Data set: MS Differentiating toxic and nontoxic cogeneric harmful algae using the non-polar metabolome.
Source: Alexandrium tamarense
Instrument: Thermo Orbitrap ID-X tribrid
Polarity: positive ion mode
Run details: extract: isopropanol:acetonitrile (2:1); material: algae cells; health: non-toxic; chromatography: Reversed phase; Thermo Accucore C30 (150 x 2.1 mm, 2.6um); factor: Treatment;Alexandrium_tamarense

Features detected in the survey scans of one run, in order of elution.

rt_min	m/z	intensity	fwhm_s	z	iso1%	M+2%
1.94	666.220	6.8e5	4	1	39	21
1.94	468.389	5.8e5	7	1	33	-
1.94	670.251	4.9e5	3	1	41	-
1.94	424.363	4.8e5	6	1	32	-
1.94	646.416	4.2e5	4	1	46	-
1.94	685.251	2.2e6	4	1	47	12
1.94	402.358	1.9e6	3	1	24	-
1.94	647.175	1.4e6	3	1	46	12
1.94	360.362	8.9e5	3	1	24	-
1.94	581.399	8.7e5	5	1	41	13
1.94	392.267	6.5e5	3	-	-	-
1.94	760.542	5.9e5	3	1	35	-
1.94	492.353	4.0e5	4	-	-	-
1.94	390.255	3.9e5	2	-	-	-
1.94	380.337	3.8e5	5	-	-	-
1.94	454.374	3.3e5	3	-	-	-
1.94	270.316	3.0e5	3	-	-	-
1.95	502.374	1.6e6	4	1	30	-
1.95	556.384	1.1e6	4	1	36	-
1.95	371.345	3.6e5	4	-	-	-
1.95	486.379	3.2e5	3	-	-	-
1.95	660.432	3.1e5	6	1	38	-
1.96	716.516	1.3e6	3	1	40	8
1.96	458.348	1.2e6	4	1	26	-
1.96	394.316	9.1e5	3	1	27	-
1.96	399.358	5.1e5	3	1	25	-
1.97	672.489	2.6e6	3	1	38	6
1.97	456.368	1.6e6	2	1	27	-
1.97	470.384	9.6e5	2	1	36	-
1.97	656.416	7.0e5	3	1	34	-
1.97	337.237	6.6e5	3	1	26	-
1.97	442.353	6.5e5	3	1	28	-
1.97	373.253	6.0e5	3	1	31	-
1.97	370.295	5.4e5	4	1	27	-
1.97	369.264	5.2e5	3	-	-	-
1.97	365.269	4.5e5	3	-	-	-
1.97	398.326	4.3e5	3	-	-	-
1.97	386.290	3.8e5	4	-	-	-
1.97	691.471	3.8e5	3	1	43	-
1.97	419.277	3.1e5	3	-	-	-
1.98	325.358	1.0e6	3	1	29	-
1.98	746.563	7.1e5	5	-	-	-
1.98	790.589	4.8e5	6	1	48	-
1.98	402.300	4.5e5	2	-	-	-
1.98	357.242	4.3e5	3	-	-	-
1.98	832.484	3.8e5	14	1	55	-
1.98	834.615	3.1e5	4	1	53	-
1.99	590.390	2.0e6	3	1	26	-
1.99	562.395	3.6e5	3	-	-	-
1.99	630.421	3.6e5	9	-	-	-
2.00	840.478	1.9e6	3	1	54	-
2.00	702.536	9.5e5	6	1	43	-
2.00	1142.711	3.4e5	4	1	59	-
2.01	1001.722	1.5e6	2	1	51	-
2.01	658.510	1.2e6	6	1	52	-
2.01	173.448	5.4e5	5	-	-	-
2.01	864.626	4.6e5	3	-	-	-
2.01	580.343	3.6e5	4	1	47	-
2.01	493.476	3.2e5	3	-	-	-
2.02	614.484	1.6e6	6	-	-	-
2.02	712.463	1.0e6	3	1	52	-
2.02	820.599	7.0e5	3	1	37	-
2.02	652.442	5.2e5	3	1	48	-
2.02	686.447	3.8e5	5	-	-	-
2.02	350.290	3.7e5	4	-	-	-
2.03	535.321	2.4e6	3	1	44	13
2.03	630.379	1.4e6	4	1	43	-
2.03	570.358	1.3e6	3	1	36	-
2.03	1279.247	1.0e6	3	1	50	-
2.03	728.425	8.9e5	4	1	36	-
2.03	517.310	6.8e5	3	1	37	-
2.03	595.342	3.9e5	3	-	-	-
2.03	1080.797	3.8e5	4	1	67	-
2.03	648.468	3.3e5	4	-	-	-
2.03	341.247	3.3e5	9	-	-	-
2.03	534.381	3.1e5	3	-	-	-
2.04	463.131	1.4e6	3	-	-	-
2.04	776.573	8.5e5	3	1	51	-
2.04	966.045	6.8e5	3	2	99	-
2.04	739.441	5.0e5	3	-	-	-
2.04	662.447	3.9e5	3	-	-	-
2.04	297.082	3.4e5	2	-	-	-
2.04	371.101	3.2e5	4	-	-	-
2.05	732.547	1.4e6	3	1	40	-
2.05	604.406	7.6e5	3	1	35	-
2.05	480.157	6.1e5	2	-	-	-
2.05	977.583	5.8e5	3	2	69	-
2.05	501.340	5.0e5	3	1	32	-
2.05	615.487	4.8e5	7	-	-	-
2.05	752.473	4.8e5	3	-	-	-
2.05	1306.776	4.4e5	4	1	109	-
2.05	465.127	3.2e5	2	-	-	-
2.05	604.442	3.1e5	4	-	-	-
2.05	570.458	2.0e6	6	1	31	6
2.05	688.521	1.6e6	3	1	34	-
2.05	602.426	7.9e5	6	1	45	-
2.05	656.437	7.8e5	3	1	58	-
2.05	508.188	3.9e5	3	-	-	-
2.05	1283.700	3.8e5	4	1	86	53
2.05	524.343	3.4e5	2	-	-	-
